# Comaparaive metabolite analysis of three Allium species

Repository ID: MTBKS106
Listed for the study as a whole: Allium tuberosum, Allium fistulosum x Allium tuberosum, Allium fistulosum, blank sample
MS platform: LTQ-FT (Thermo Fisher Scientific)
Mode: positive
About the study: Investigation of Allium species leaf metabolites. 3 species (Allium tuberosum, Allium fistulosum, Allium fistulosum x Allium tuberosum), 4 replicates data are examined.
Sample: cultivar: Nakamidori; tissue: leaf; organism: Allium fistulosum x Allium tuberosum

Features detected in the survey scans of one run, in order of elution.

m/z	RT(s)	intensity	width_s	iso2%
814.992	3159	2.5e4	25	-
1013.314	3159	2.2e4	63	-
379.041	3160	8.4e4	11	-
1314.645	3160	1.5e4	16	-
777.555	3162	8.1e4	24	-
961.592	3162	4.7e4	22	-
958.584	3163	4.9e4	18	-
489.782	3163	3.3e4	24	-
1140.625	3163	3.0e4	30	-
615.489	3163	2.9e4	17	-
382.030	3163	2.4e4	10	-
617.411	3163	2.1e4	19	-
1316.645	3163	1.6e4	20	-
939.610	3165	5.6e4	22	-
1215.528	3165	3.6e4	8	34
1009.664	3165	2.8e4	20	-
1132.745	3165	2.8e4	22	-
1119.734	3165	2.2e4	26	-
615.407	3165	1.5e4	24	-
1123.721	3167	2.8e4	28	-
977.565	3167	2.2e4	18	-
1101.666	3167	1.9e4	13	-
956.609	3167	1.6e4	20	-
997.574	3170	4.3e4	12	-
629.201	3174	3.9e4	13	-
655.279	3176	4.6e4	26	-
607.230	3176	2.8e4	15	-
607.252	3178	8.9e4	28	-
1214.420	3180	4.9e4	15	-
608.218	3180	2.0e4	21	-
608.209	3180	1.8e4	24	-
841.470	3182	1.1e5	24	-
608.255	3182	1.1e5	23	-
608.329	3182	6.8e4	19	-
1213.670	3182	6.1e4	21	-
608.242	3182	4.2e4	19	-
608.233	3182	3.1e4	15	-
841.449	3182	2.0e4	15	-
606.286	3182	1.6e4	17	-
607.365	3182	1.5e4	13	-
608.264	3184	8.9e4	17	-
608.225	3184	2.4e4	23	-
607.235	3184	2.1e4	28	-
608.348	3184	2.0e4	20	-
607.392	3184	1.9e4	17	-
1124.727	3185	2.3e4	26	-
380.037	3185	2.0e4	13	-
608.200	3185	1.7e4	13	-
628.175	3185	1.6e4	22	-
645.251	3187	2.4e4	29	-
629.277	3189	4.9e4	11	-
681.583	3191	1.7e4	8	-
1384.854	3193	2.1e4	15	-
575.108	3194	1.6e4	23	-
379.039	3196	7.4e4	14	-
583.407	3196	5.1e4	18	-
599.431	3197	8.4e4	14	-
608.268	3197	1.6e4	12	-
565.406	3198	6.4e4	12	-
308.001	3198	3.2e4	7	-
435.291	3198	2.8e4	12	-
610.275	3198	2.6e4	16	-
565.396	3198	1.6e4	10	-
661.414	3198	1.5e4	11	-
602.431	3200	7.6e4	12	-
616.410	3200	4.7e4	15	-
649.413	3200	2.2e4	12	-
702.202	3202	2.2e4	37	-
539.149	3205	2.4e4	31	-
628.185	3205	2.0e4	16	-
794.600	3205	1.8e4	25	-
382.030	3205	1.6e4	6	-
235.185	3207	2.2e4	12	-
864.626	3207	2.1e4	31	-
1153.596	3207	1.8e4	35	-
555.185	3207	1.5e4	33	-
408.254	3208	5.2e4	21	-
1154.589	3208	2.6e4	34	-
815.511	3208	2.6e4	37	-
628.209	3208	1.6e4	20	-
808.599	3210	7.5e4	35	17
1132.748	3210	3.2e4	23	-
656.528	3210	2.4e4	21	-
861.625	3210	2.4e4	29	-
668.179	3210	2.1e4	46	-
1140.702	3210	1.6e4	19	-
796.530	3211	7.0e4	18	-
611.170	3211	6.2e4	114	-
1124.651	3211	5.6e4	40	-
615.490	3211	4.0e4	23	-
799.538	3211	3.6e4	42	-
538.151	3211	3.2e4	24	-
1184.807	3211	3.0e4	21	-
1152.592	3211	2.7e4	29	-
1198.696	3211	2.6e4	26	-
685.191	3211	2.5e4	34	-
382.030	3211	2.0e4	6	-
777.539	3211	1.8e4	30	-
1119.736	3211	1.8e4	29	-
520.140	3211	1.7e4	19	-
1385.837	3213	6.6e4	22	36
847.611	3213	3.7e4	29	-
308.001	3213	2.9e4	13	-
718.230	3213	2.1e4	31	-
371.102	3213	2.0e4	33	-
1124.726	3213	1.8e4	12	-
1011.733	3214	1.6e4	30	-
779.562	3217	1.6e4	29	-
795.568	3217	1.6e4	25	-
615.396	3219	2.7e4	17	-
878.642	3219	1.5e4	23	-
616.410	3220	7.2e4	23	-
800.541	3220	2.0e4	33	-
585.424	3220	1.5e4	11	-
565.407	3222	7.3e4	17	-
435.291	3222	4.8e4	14	-
661.414	3222	3.0e4	14	-
583.427	3222	1.9e4	12	-
581.401	3222	1.9e4	15	-
602.431	3223	8.9e4	15	-
628.185	3223	2.0e4	12	-
583.407	3225	3.0e4	14	-
1111.136	3225	1.6e4	14	-
794.565	3226	3.0e4	40	-
565.397	3226	1.5e4	20	-
649.413	3228	2.4e4	18	-
615.490	3228	1.5e4	8	-
861.508	3229	2.2e4	43	-
1225.705	3232	7.6e4	30	34
639.404	3236	4.8e4	27	-
631.193	3236	3.0e4	70	-
1126.696	3236	3.0e4	73	-
655.379	3236	2.5e4	14	-
702.202	3236	2.1e4	8	-
1225.659	3236	1.8e4	11	-
628.185	3237	3.5e4	16	-
1125.654	3237	2.4e4	75	-
1086.332	3242	5.8e4	76	-
865.272	3242	4.4e4	71	-
381.037	3242	3.9e4	85	-
926.274	3242	2.8e4	82	-
1000.295	3242	2.4e4	73	-
1168.267	3242	2.0e4	44	-
811.406	3242	2.0e4	17	-
1088.331	3244	3.7e4	76	-
939.293	3244	3.3e4	71	-
641.517	3244	1.7e4	16	-
378.029	3245	4.2e4	45	-
982.655	3245	3.0e4	24	-
701.400	3245	1.8e4	60	-
1019.225	3247	3.1e4	39	-
1089.330	3248	2.6e4	76	-
814.994	3248	1.9e4	21	-
814.378	3248	1.9e4	42	-
379.040	3250	1.1e5	59	-
871.187	3250	5.4e4	54	-
1012.313	3250	3.3e4	74	-
1139.698	3250	2.9e4	73	-
382.030	3250	2.5e4	38	-
1123.755	3250	1.9e4	68	-
816.991	3250	1.8e4	29	-
1124.651	3251	6.9e4	76	-
308.001	3251	4.6e4	55	-
797.167	3251	4.5e4	39	44
1087.333	3251	4.5e4	73	-
378.040	3251	4.0e4	5	-
815.218	3251	2.3e4	37	-
1167.266	3251	2.2e4	35	-
1123.598	3251	1.7e4	8	-
1161.353	3251	1.5e4	38	-
1093.246	3253	6.4e4	39	-
1095.244	3253	4.8e4	65	-
938.292	3253	4.5e4	73	-
1020.227	3253	2.9e4	58	70
611.279	3253	1.9e4	16	-
629.185	3253	1.9e4	17	-
650.126	3253	1.7e4	70	-
739.357	3255	4.3e4	35	-
813.377	3255	3.8e4	35	-
925.277	3255	3.6e4	76	-
873.184	3255	2.8e4	39	-
723.383	3255	1.9e4	44	-
1253.543	3255	1.6e4	46	-
742.200	3255	1.6e4	73	-
853.253	3255	1.6e4	45	-
864.273	3256	6.6e4	74	-
1072.316	3256	4.3e4	74	82
1077.271	3256	2.0e4	19	-
311.995	3256	1.5e4	36	-
866.268	3258	2.4e4	71	-
470.359	3258	2.2e4	79	-
651.125	3258	1.5e4	21	-
851.257	3260	4.4e4	74	-
945.207	3260	4.3e4	63	70
649.127	3260	4.2e4	68	-
791.252	3260	3.4e4	74	-
797.403	3260	1.8e4	29	-
887.396	3261	2.0e4	24	-
818.989	3261	1.6e4	25	-
1123.649	3263	1.1e5	76	-
